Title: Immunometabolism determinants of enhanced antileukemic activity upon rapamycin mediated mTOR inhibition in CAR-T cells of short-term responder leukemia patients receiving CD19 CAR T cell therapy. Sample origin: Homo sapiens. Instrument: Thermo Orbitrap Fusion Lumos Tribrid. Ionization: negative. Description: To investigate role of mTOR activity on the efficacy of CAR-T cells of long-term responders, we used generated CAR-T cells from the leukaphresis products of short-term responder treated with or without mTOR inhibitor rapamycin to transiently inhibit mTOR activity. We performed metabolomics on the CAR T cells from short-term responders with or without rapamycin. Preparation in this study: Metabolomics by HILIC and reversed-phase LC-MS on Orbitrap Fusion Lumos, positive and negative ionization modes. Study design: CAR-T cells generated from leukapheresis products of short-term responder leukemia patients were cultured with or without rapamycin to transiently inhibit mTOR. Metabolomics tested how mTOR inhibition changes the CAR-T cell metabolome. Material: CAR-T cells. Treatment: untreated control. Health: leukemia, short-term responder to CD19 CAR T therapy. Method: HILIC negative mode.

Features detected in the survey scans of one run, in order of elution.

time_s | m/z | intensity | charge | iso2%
412 | 333.1558 | 4.5e4 | - | -
413 | 312.1721 | 2.6e5 | - | -
413 | 220.1469 | 1.9e5 | - | -
413 | 217.0119 | 4.4e4 | - | -
413 | 213.0171 | 3.9e5 | - | -
413 | 209.0455 | 1.6e5 | - | -
413 | 232.9247 | 1.0e5 | - | -
413 | 356.1716 | 9.1e4 | - | -
413 | 136.8629 | 7.9e4 | - | -
413 | 485.0003 | 5.5e4 | - | -
413 | 369.9975 | 5.1e4 | - | -
413 | 198.9543 | 4.8e4 | - | -
413 | 111.0452 | 4.6e4 | - | -
414 | 379.2521 | 8.3e4 | - | -
414 | 268.1303 | 8.2e4 | - | -
414 | 242.1035 | 6.9e4 | - | -
414 | 325.1663 | 5.1e4 | - | -
414 | 295.0853 | 5.0e4 | - | -
414 | 405.2680 | 5.0e4 | - | -
414 | 129.0306 | 4.8e4 | - | -
414 | 341.2698 | 4.7e4 | - | -
414 | 691.5123 | 4.5e4 | - | -
415 | 109.0408 | 1.6e5 | - | -
415 | 132.9294 | 5.8e4 | - | -
415 | 122.9805 | 5.4e4 | - | -
415 | 242.9947 | 5.3e4 | - | -
415 | 126.9050 | 5.1e4 | - | -
416 | 196.9944 | 1.5e5 | - | -
416 | 690.5082 | 9.7e4 | - | -
417 | 116.9340 | 1.0e5 | - | -
417 | 305.2157 | 7.3e4 | - | -
417 | 345.9999 | 6.5e4 | - | -
417 | 452.4112 | 4.7e4 | - | -
418 | 157.0619 | 3.2e5 | - | -
418 | 215.0144 | 2.2e5 | - | -
418 | 285.9789 | 1.7e5 | - | -
418 | 131.0350 | 1.2e5 | - | -
418 | 264.9402 | 5.1e4 | - | -
418 | 164.0577 | 4.6e4 | - | -
418 | 222.1582 | 1.1e5 | - | -
419 | 337.3114 | 4.4e4 | - | -
420 | 180.0417 | 5.4e4 | - | -
420 | 96.0091 | 4.5e4 | - | -
420 | 265.0749 | 2.2e5 | - | -
420 | 323.9612 | 6.8e4 | - | -
420 | 223.0823 | 5.5e4 | - | -
420 | 144.0666 | 4.8e4 | - | -
420 | 257.1031 | 4.7e4 | - | -
421 | 85.0295 | 1.1e5 | - | -
422 | 116.9725 | 6.2e4 | - | -
422 | 114.9206 | 4.9e4 | - | -
422 | 214.8326 | 5.3e4 | 3 | -
423 | 111.0088 | 1.3e5 | - | -
423 | 146.9084 | 4.6e4 | - | -
423 | 156.9909 | 1.2e5 | - | -
424 | 116.9343 | 1.5e5 | - | -
424 | 114.9363 | 3.0e5 | - | -
425 | 113.0244 | 2.3e5 | - | -
425 | 97.0295 | 1.1e5 | - | -
425 | 142.0228 | 6.6e4 | - | -
426 | 120.0166 | 7.2e4 | - | -
426 | 160.0333 | 6.0e4 | - | -
426 | 112.9894 | 6.8e4 | - | -
426 | 288.0095 | 4.8e4 | - | -
428 | 116.9344 | 1.3e5 | - | -
428 | 162.0422 | 9.3e4 | - | -
431 | 177.0405 | 5.6e5 | - | -
431 | 761.5828 | 4.6e5 | - | -
431 | 71.0138 | 1.3e5 | - | -
431 | 687.5456 | 6.4e4 | 1 | -
431 | 123.0088 | 4.7e4 | - | -
431 | 197.0932 | 6.1e4 | - | -
431 | 147.0299 | 4.6e4 | - | -
431 | 112.9813 | 4.4e4 | - | -
432 | 141.0194 | 4.9e5 | - | -
432 | 762.5861 | 2.4e5 | 1 | -
433 | 87.0115 | 5.0e4 | - | -
433 | 160.9375 | 5.2e4 | - | -
434 | 281.0143 | 4.8e4 | - | -
435 | 291.9887 | 5.2e5 | - | -
435 | 239.9702 | 1.2e5 | - | -
436 | 129.0194 | 4.2e5 | - | -
436 | 95.0139 | 6.1e4 | - | -
436 | 242.9665 | 4.0e5 | 1 | -
436 | 764.5571 | 6.9e4 | - | -
436 | 112.9903 | 5.9e4 | - | -
437 | 231.9785 | 7.2e4 | - | -
437 | 267.9344 | 6.0e4 | - | -
437 | 114.9204 | 4.7e4 | - | -
438 | 240.0362 | 2.4e5 | - | -
438 | 292.9918 | 5.3e4 | - | -
438 | 280.9322 | 5.0e4 | - | -
438 | 218.9221 | 4.4e4 | - | -
439 | 276.9364 | 1.2e5 | - | -
439 | 278.9333 | 7.4e4 | - | -
439 | 244.9653 | 2.6e5 | - | -
439 | 216.9251 | 4.9e4 | - | -
440 | 232.9755 | 8.5e4 | - | -
440 | 221.0307 | 7.2e4 | - | -
441 | 118.9183 | 7.2e4 | - | -
441 | 236.9713 | 3.7e5 | - | -
441 | 201.0255 | 2.4e5 | - | -
443 | 223.9543 | 2.5e5 | - | -
443 | 225.9512 | 1.5e5 | - | -
443 | 291.0333 | 1.2e5 | - | -
443 | 227.9500 | 9.7e4 | - | -
443 | 202.0264 | 6.3e4 | - | -
443 | 217.9604 | 1.1e5 | - | -
443 | 236.0778 | 7.2e4 | - | -
443 | 241.9682 | 4.6e4 | - | -
443 | 220.9960 | 4.6e4 | - | -
444 | 276.0660 | 7.8e4 | - | -
444 | 192.9586 | 5.9e4 | - | -
445 | 235.9793 | 6.4e4 | - | -
446 | 170.8333 | 1.7e5 | - | -
447 | 299.0062 | 5.3e4 | - | -
447 | 245.8948 | 8.3e4 | - | -
447 | 238.9688 | 6.4e4 | - | -
447 | 201.8477 | 5.6e4 | - | -
447 | 497.1678 | 4.8e4 | - | -
447 | 226.9785 | 4.6e4 | - | -
448 | 197.8522 | 2.4e5 | - | -
448 | 195.8552 | 2.1e5 | - | -
448 | 243.8993 | 2.0e5 | - | -
448 | 237.9502 | 7.5e4 | - | -
448 | 161.9136 | 1.1e5 | - | -
448 | 235.9735 | 4.7e4 | - | -
449 | 219.9776 | 1.5e5 | - | -
449 | 199.8500 | 1.3e5 | - | -
449 | 172.8305 | 9.9e4 | - | -
450 | 146.9660 | 4.2e5 | - | -
450 | 124.9840 | 9.8e4 | - | -
452 | 143.9914 | 9.9e4 | - | -
452 | 143.0462 | 6.6e4 | - | -
455 | 757.5519 | 7.1e4 | 1 | -
458 | 239.0399 | 1.1e5 | - | -
458 | 315.0261 | 5.1e4 | - | -
459 | 114.0309 | 2.7e5 | - | -
459 | 97.0044 | 2.2e5 | - | -
459 | 168.8362 | 1.2e5 | - | -
460 | 242.0144 | 7.7e4 | - | -
460 | 220.0323 | 8.6e4 | - | -
460 | 119.9470 | 6.5e4 | - | -
460 | 225.9266 | 5.6e4 | - | -
461 | 288.1023 | 1.6e5 | 1 | -
461 | 498.2902 | 6.2e4 | 1 | -
461 | 723.4992 | 4.8e4 | - | -
464 | 210.9314 | 6.6e4 | - | -
465 | 272.8833 | 5.2e4 | - | -
466 | 118.9268 | 5.2e4 | - | -
466 | 96.9601 | 4.7e4 | - | -
467 | 208.9346 | 1.0e5 | - | -
468 | 313.9311 | 4.5e4 | - | -
470 | 235.9536 | 1.5e5 | - | -
471 | 194.9059 | 7.2e4 | - | -
474 | 425.1238 | 4.9e4 | - | -
477 | 116.9344 | 7.7e4 | - | -
479 | 207.0856 | 1.8e5 | 1 | -
480 | 764.6021 | 8.5e4 | 1 | -
480 | 83.0251 | 1.3e5 | - | -
481 | 214.0217 | 8.7e4 | - | -
481 | 190.0370 | 5.2e4 | - | -
481 | 265.0190 | 5.0e4 | - | -
482 | 789.6139 | 9.0e4 | 1 | -
484 | 84.6209 | 4.9e4 | - | -
484 | 687.5451 | 2.7e5 | 1 | 10
484 | 764.5564 | 2.0e5 | 1 | -
484 | 202.1085 | 1.5e5 | - | -
484 | 273.9786 | 1.4e5 | - | -
484 | 737.5377 | 1.2e5 | 1 | 35
484 | 759.5667 | 1.0e5 | 1 | -
484 | 747.5668 | 9.0e4 | 1 | -
484 | 305.9869 | 4.9e4 | - | -
485 | 103.0401 | 1.9e5 | - | -
486 | 733.5512 | 1.3e5 | 1 | -
487 | 287.9790 | 7.4e4 | - | -
488 | 124.9914 | 4.8e5 | - | -
488 | 497.1676 | 1.5e5 | 1 | -
488 | 93.0095 | 1.4e5 | - | -
488 | 248.0801 | 1.3e5 | 2 | -
488 | 555.2207 | 5.7e4 | - | -
488 | 243.8993 | 5.2e4 | - | -
489 | 146.9660 | 2.8e5 | - | -
489 | 170.8332 | 1.4e5 | - | -
489 | 219.9775 | 7.6e4 | - | -
489 | 119.9470 | 5.2e4 | - | -
489 | 127.0013 | 4.9e4 | - | -
489 | 197.8522 | 1.1e5 | - | -
489 | 161.9136 | 8.5e4 | - | -
489 | 124.9842 | 4.9e4 | - | -
489 | 192.9586 | 4.6e4 | - | -
490 | 172.8305 | 7.8e4 | - | -
491 | 195.8552 | 8.4e4 | - | -
491 | 116.9343 | 7.1e4 | - | -
491 | 492.3466 | 6.3e4 | - | -
491 | 260.0710 | 4.4e5 | 1 | 5
491 | 199.8499 | 5.6e4 | - | -
492 | 226.0833 | 5.5e4 | - | -
494 | 209.9690 | 7.7e4 | - | -
494 | 124.9953 | 5.4e4 | - | -
